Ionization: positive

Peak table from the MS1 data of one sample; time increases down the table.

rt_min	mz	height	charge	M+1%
15.94	605.581	8.8e1	-	-
15.94	674.643	7.4e1	-	-
15.95	700.666	4.4e1	-	-
15.96	658.619	7.2e1	-	-
15.96	530.445	3.4e1	-	-
15.97	625.665	3.9e1	-	-
15.97	103.956	3.0e1	-	-
15.98	633.612	7.1e1	-	-
15.98	112.521	5.9e1	-	-
15.99	690.682	6.5e1	-	-
15.99	673.660	3.9e1	-	-
16.00	546.502	8.3e1	-	-
16.00	688.674	7.8e1	-	-
16.00	542.554	7.0e1	-	-
16.01	483.451	2.5e1	-	-
16.02	484.487	7.1e1	-	-
16.02	441.327	3.9e1	-	-
16.02	508.492	9.1e1	-	-
16.02	558.493	7.0e1	-	-
16.02	587.531	4.5e1	-	-
16.02	668.701	2.7e1	-	-
16.03	520.478	9.2e1	-	-
16.03	498.503	7.2e1	-	-
16.03	397.273	3.2e1	-	-
16.03	519.443	2.7e1	-	-
16.04	593.575	9.2e1	-	-
16.04	679.707	3.8e1	-	-
16.05	635.645	7.3e1	-	-
16.05	443.321	2.9e1	-	-
16.06	674.658	8.6e1	-	-
16.06	555.577	6.5e1	-	-
16.07	110.021	9.3e1	-	-
16.07	494.470	8.0e1	-	-
16.07	140.995	5.4e1	-	-
16.07	103.961	3.2e1	-	-
16.07	635.615	6.7e1	-	-
16.07	688.651	5.6e1	-	-
16.07	702.667	4.8e1	-	-
16.07	452.409	1.8e1	-	-
16.08	583.596	7.6e1	-	-
16.08	535.491	4.4e1	-	-
16.09	649.640	5.5e1	-	-
16.11	223.989	4.5e1	-	-
16.11	145.960	3.1e1	-	-
16.12	470.474	4.4e1	-	-
16.13	637.646	6.7e1	-	-
16.13	654.619	6.2e1	-	-
16.13	675.623	3.7e1	-	-
16.13	705.648	2.7e1	-	-
16.13	675.732	2.2e1	-	-
16.13	692.683	6.0e1	-	-
16.13	687.667	3.7e1	-	-
16.13	383.312	2.9e1	-	-
16.14	581.571	9.2e1	-	-
16.14	565.557	7.3e1	-	-
16.15	644.611	8.7e1	-	-
16.15	737.505	3.0e1	-	-
16.17	591.566	9.1e1	-	-
16.17	393.273	3.3e1	-	-
16.18	496.488	7.7e1	-	-
16.18	678.679	7.1e1	-	-
16.18	703.669	2.4e1	-	-
16.18	539.530	6.6e1	-	-
16.18	499.496	3.1e1	-	-
16.19	553.549	7.2e1	-	-
16.20	612.612	6.7e1	-	-
16.20	645.634	5.3e1	-	-
16.21	577.539	7.5e1	-	-
16.21	468.462	3.6e1	-	-
16.22	560.514	8.7e1	-	-
16.22	651.643	5.8e1	-	-
16.22	115.087	2.3e1	-	-
16.23	640.571	4.7e1	-	-
16.24	569.577	7.2e1	-	-
16.24	514.530	4.3e1	-	-
16.24	182.980	8.1e1	-	-
16.24	520.483	7.9e1	-	-
16.24	140.990	3.4e1	-	-
16.25	671.612	6.0e1	-	-
16.25	100.512	5.7e1	-	-
16.25	103.956	3.5e1	-	-
16.25	519.461	3.4e1	-	-
16.25	693.685	2.5e1	-	-
16.26	508.498	8.5e1	-	-
16.26	139.986	4.5e1	-	-
16.26	758.780	2.0e1	-	-
16.27	662.669	9.3e1	-	-
16.27	140.997	4.2e1	-	-
16.27	669.670	2.6e1	-	-
16.27	422.341	2.2e1	-	-
16.27	737.580	1.8e1	-	-
16.28	579.571	8.5e1	-	-
16.28	506.498	4.2e1	-	-
16.28	507.479	3.4e1	-	-
16.28	105.958	1.9e1	-	-
16.29	112.517	3.0e1	-	-
16.29	658.623	8.7e1	-	-
16.29	670.566	8.1e1	-	-
16.29	688.663	5.6e1	-	-
16.29	626.661	3.3e1	-	-
16.29	113.015	2.7e1	-	-
16.30	664.675	8.9e1	-	-
16.30	338.343	4.1e1	-	-
16.30	478.414	1.9e1	-	-
16.31	619.596	8.3e1	-	-
16.31	559.499	4.6e1	-	-
16.31	675.603	3.1e1	-	-
16.31	669.587	3.0e1	-	-
16.31	505.435	2.9e1	-	-
16.32	141.959	7.6e1	-	-
16.32	719.678	2.6e1	-	-
16.33	586.544	5.6e1	-	-
16.34	506.471	6.3e1	-	-
16.34	143.962	5.8e1	-	-
16.35	158.970	4.9e1	-	-
16.36	690.636	4.3e1	-	-
16.36	681.677	2.9e1	-	-
16.36	129.989	2.3e1	-	-
16.37	567.563	8.6e1	-	-
16.37	628.586	7.2e1	-	-
16.37	494.474	7.1e1	-	-
16.37	506.463	6.3e1	-	-
16.37	575.524	6.0e1	-	-
16.37	598.594	4.9e1	-	-
16.37	653.685	3.6e1	-	-
16.37	136.025	2.3e1	-	-
16.38	141.966	8.1e1	-	-
16.38	556.566	6.3e1	-	-
16.38	702.683	5.6e1	1	45
16.38	430.905	4.3e1	-	-
16.38	142.996	2.2e1	-	-
16.39	676.676	8.6e1	-	-
16.39	569.582	8.0e1	-	-
16.39	726.671	2.7e1	-	-
16.40	182.976	5.3e1	-	-
16.40	700.667	3.8e1	-	-
16.40	103.957	3.1e1	-	-
16.41	574.524	8.4e1	-	-
16.41	520.484	8.0e1	-	-
16.41	740.678	2.4e1	-	-
16.41	414.269	2.2e1	-	-
16.42	115.084	3.5e1	-	-
16.43	498.508	6.7e1	-	-
16.43	496.486	6.0e1	-	-
16.43	705.783	1.8e1	-	-
16.44	614.575	7.3e1	-	-
16.44	605.594	6.8e1	-	-
16.45	728.725	3.3e1	-	-
16.45	140.993	3.0e1	-	-
16.45	139.994	2.6e1	-	-
16.45	490.431	2.6e1	-	-
16.46	690.681	7.4e1	-	-
16.46	663.610	3.2e1	-	-
16.46	603.513	4.2e1	-	-
16.46	468.446	3.7e1	-	-
16.46	679.657	3.2e1	-	-
16.47	588.549	9.3e1	-	-
16.47	577.540	6.8e1	-	-
16.48	489.403	2.5e1	-	-
16.49	534.507	8.7e1	-	-
16.49	687.660	3.0e1	-	-
16.49	486.475	2.9e1	-	-
16.50	662.668	9.1e1	-	-
16.50	628.575	7.4e1	-	-
16.50	141.967	5.5e1	-	-
16.50	537.515	4.7e1	-	-
16.50	675.648	3.7e1	-	-
16.51	146.984	6.8e1	-	-
16.51	103.960	3.8e1	-	-
16.51	129.992	2.9e1	-	-
16.53	115.092	5.8e1	-	-
16.53	539.531	5.4e1	-	-
16.53	684.632	5.3e1	-	-
16.54	553.542	6.6e1	-	-
16.54	738.549	2.2e1	-	-
16.55	520.490	6.1e1	-	-
16.56	644.618	8.9e1	-	-
16.56	631.589	7.0e1	-	-
16.56	561.508	4.5e1	-	-
16.56	601.544	3.8e1	-	-
16.56	634.887	3.0e1	-	-
16.57	556.558	7.1e1	-	-
16.57	563.524	6.2e1	-	-
16.57	509.473	4.0e1	-	-
16.57	652.741	2.8e1	-	-
16.57	569.569	6.8e1	-	-
16.57	600.562	5.8e1	-	-
16.58	265.969	5.4e1	-	-
16.59	551.530	7.3e1	-	-
16.59	591.554	6.4e1	-	-
16.59	482.468	4.9e1	-	-
16.59	629.548	3.0e1	-	-
16.60	115.088	6.9e1	-	-
16.60	598.631	5.0e1	-	-
16.60	984.783	1.3e1	-	-
16.62	534.498	9.2e1	-	-
16.62	755.562	2.4e1	-	-
16.62	487.347	4.1e1	-	-
16.62	759.610	1.6e1	-	-
16.63	656.627	5.9e1	-	-
16.63	635.617	5.5e1	-	-
16.63	544.488	4.2e1	-	-
16.63	102.078	2.9e1	-	-
16.64	673.642	3.7e1	-	-
16.64	521.473	3.4e1	-	-
16.65	621.610	8.4e1	-	-
16.65	674.661	8.3e1	-	-
16.65	546.510	6.8e1	-	-
16.65	112.020	3.7e1	-	-
16.66	525.521	5.5e1	-	-
16.66	149.024	4.5e1	-	-
16.67	279.163	3.5e1	-	-
16.67	422.358	3.4e1	-	-
16.67	645.555	3.1e1	-	-
16.67	141.965	2.7e1	-	-
16.67	472.491	1.8e1	-	-
16.68	102.090	2.6e1	-	-
16.68	641.542	2.3e1	-	-
16.68	602.563	9.3e1	-	-
16.68	706.714	3.5e1	-	-
16.69	129.993	3.6e1	-	-
16.70	518.451	3.5e1	-	-
16.70	103.957	2.9e1	-	-
16.72	149.937	2.3e1	-	-
16.73	732.670	2.8e1	-	-
16.73	535.506	4.4e1	-	-
16.74	569.578	6.3e1	-	-
16.74	566.881	4.7e1	-	-
16.74	504.448	3.5e1	-	-
16.74	513.525	2.9e1	-	-
16.74	693.690	2.6e1	-	-
16.74	462.845	2.1e1	-	-
16.75	676.662	8.5e1	-	-
16.75	666.754	4.8e1	-	-
16.75	487.354	4.0e1	-	-
16.76	597.598	5.1e1	-	-
16.77	674.655	8.9e1	-	-
16.77	635.630	7.7e1	-	-
16.77	573.498	3.9e1	-	-
16.78	609.618	8.1e1	-	-
16.78	508.498	6.7e1	-	-
16.78	567.545	6.3e1	-	-
16.78	631.579	4.7e1	-	-
16.78	518.465	4.6e1	-	-
16.78	726.686	3.4e1	-	-
16.79	510.508	8.8e1	-	-
16.79	600.554	6.9e1	-	-
16.79	551.542	6.7e1	-	-
16.79	579.540	6.0e1	-	-
16.79	111.018	4.5e1	-	-
16.79	652.668	8.0e1	-	-
16.79	407.337	2.5e1	-	-
16.80	658.618	8.0e1	-	-
16.80	545.448	3.4e1	-	-
16.81	686.658	7.0e1	-	-
16.81	718.733	2.7e1	-	-
16.81	427.305	2.3e1	-	-
16.82	621.606	8.6e1	-	-
16.82	644.587	8.0e1	1	61
16.82	656.609	6.4e1	-	-
16.82	601.551	4.9e1	-	-
16.83	602.566	9.1e1	-	-
16.83	539.165	5.8e1	-	-
16.83	313.238	2.6e1	-	-
16.83	720.708	2.2e1	-	-
16.84	560.524	9.3e1	-	-
16.84	526.533	8.6e1	-	-
16.84	617.567	7.0e1	-	-
16.84	577.538	5.7e1	-	-
16.84	1151.376	2.0e1	-	-
16.85	184.988	2.3e1	-	-
16.86	600.558	7.5e1	-	-
16.86	645.621	5.5e1	-	-
16.86	667.629	3.1e1	-	-
16.87	406.326	6.3e1	-	-
16.87	701.668	2.9e1	-	-
16.88	660.644	9.0e1	-	-
16.89	673.631	3.8e1	-	-
16.90	553.543	7.5e1	-	-
16.91	700.673	5.4e1	-	-
16.91	129.994	3.8e1	-	-
16.93	537.509	5.9e1	-	-
16.94	527.513	5.4e1	-	-
16.95	609.613	7.7e1	-	-
16.95	548.523	9.2e1	-	-
16.95	570.560	8.8e1	-	-
16.95	623.615	8.0e1	-	-
16.95	146.986	6.2e1	-	-
16.95	506.476	5.4e1	-	-
16.95	482.466	4.6e1	-	-
16.95	497.476	3.4e1	-	-
16.95	102.096	2.1e1	-	-
16.97	549.512	5.6e1	-	-
16.97	738.644	2.6e1	-	-
16.97	421.315	2.0e1	-	-
16.97	537.968	1.7e1	-	-
16.98	103.958	2.7e1	-	-
16.99	624.625	8.2e1	-	-
16.99	541.411	2.9e1	-	-
17.00	284.187	6.9e1	-	-
17.00	688.651	6.2e1	-	-
17.00	407.329	5.2e1	-	-
17.01	522.500	8.4e1	-	-
17.01	537.523	6.6e1	-	-
17.01	530.476	3.9e1	-	-
17.01	478.439	3.3e1	-	-
17.02	566.893	6.7e1	-	-
17.02	575.503	5.3e1	-	-
17.02	501.393	2.9e1	-	-
17.03	626.642	4.8e1	-	-
17.05	484.471	4.9e1	-	-
17.06	553.553	8.5e1	-	-
17.06	671.627	4.2e1	-	-
17.06	605.894	2.8e1	-	-
17.06	103.956	2.4e1	-	-
17.06	672.628	8.7e1	-	-
17.06	265.966	8.4e1	-	-
17.06	960.551	6.5e1	-	-
17.06	478.426	2.5e1	-	-
17.07	615.574	5.3e1	-	-
17.07	701.681	4.0e1	-	-
17.07	103.962	2.9e1	-	-
17.07	613.623	2.8e1	-	-
17.08	633.601	8.5e1	-	-
17.08	681.660	5.0e1	-	-
17.08	627.539	3.9e1	-	-
17.09	546.499	8.6e1	-	-
17.09	362.925	7.7e1	-	-
17.09	742.713	3.2e1	-	-
17.09	102.091	2.3e1	-	-
17.10	443.334	9.0e1	-	-
17.10	565.550	8.6e1	-	-
17.10	468.461	4.7e1	-	-
17.10	530.444	3.6e1	-	-
17.10	619.429	2.3e1	-	-
17.10	147.940	1.9e1	-	-
17.11	567.564	9.1e1	-	-
17.11	393.297	4.2e1	-	-
17.11	678.700	8.2e1	-	-
17.11	571.530	5.8e1	-	-
17.11	488.372	3.5e1	-	-
17.12	736.573	6.9e1	-	-
17.12	146.985	6.7e1	-	-
17.12	653.673	5.1e1	-	-
17.12	505.492	2.0e1	-	-
17.13	539.543	7.0e1	-	-
17.14	753.429	9.0e1	-	-
17.14	498.505	6.7e1	-	-
17.14	555.557	6.3e1	-	-
17.14	659.618	6.1e1	-	-
17.14	681.498	5.2e1	-	-
17.14	406.342	5.1e1	-	-
17.15	413.272	8.1e1	-	-
17.15	506.470	7.4e1	-	-
17.17	597.601	8.9e1	-	-
17.17	559.546	2.8e1	-	-
17.18	649.651	8.8e1	-	-
17.18	598.584	7.4e1	-	-
17.18	628.573	7.4e1	-	-
17.18	640.564	4.3e1	-	-
17.18	466.434	3.5e1	-	-
17.19	103.959	3.8e1	-	-
17.19	441.305	3.7e1	-	-
17.20	605.897	4.7e1	-	-
17.20	577.611	3.1e1	-	-
17.22	546.505	9.2e1	-	-
17.22	146.982	6.9e1	-	-
17.22	1084.747	3.5e1	-	-
17.22	634.884	8.9e1	-	-
17.23	678.684	8.4e1	-	-
17.23	496.485	8.3e1	-	-
17.23	530.845	4.3e1	-	-
17.23	559.493	4.3e1	-	-
17.23	667.636	3.9e1	-	-
17.23	479.432	2.6e1	-	-
17.24	741.640	2.6e1	-	-
17.25	642.598	8.0e1	-	-
17.26	355.281	7.4e1	-	-
17.28	649.651	8.8e1	-	-
17.28	546.490	8.1e1	-	-
17.28	734.783	6.3e1	-	-
17.28	464.414	3.3e1	-	-
17.29	1147.348	2.6e1	-	-
17.30	598.602	8.0e1	-	-
17.30	617.574	7.8e1	-	-
17.30	413.277	7.6e1	-	-
17.31	586.531	8.4e1	-	-
17.32	605.905	5.8e1	-	-
17.33	631.594	6.8e1	-	-
17.33	542.555	6.4e1	-	-
17.33	563.512	5.6e1	-	-
17.33	505.427	3.1e1	-	-
17.33	656.619	7.5e1	-	-
17.33	486.467	3.1e1	-	-
17.33	1162.299	2.3e1	-	-
17.34	1169.228	6.1e1	-	-
17.34	686.706	5.6e1	-	-
17.34	615.560	5.1e1	-	-
17.34	741.859	5.0e1	-	-
17.35	605.565	8.5e1	-	-
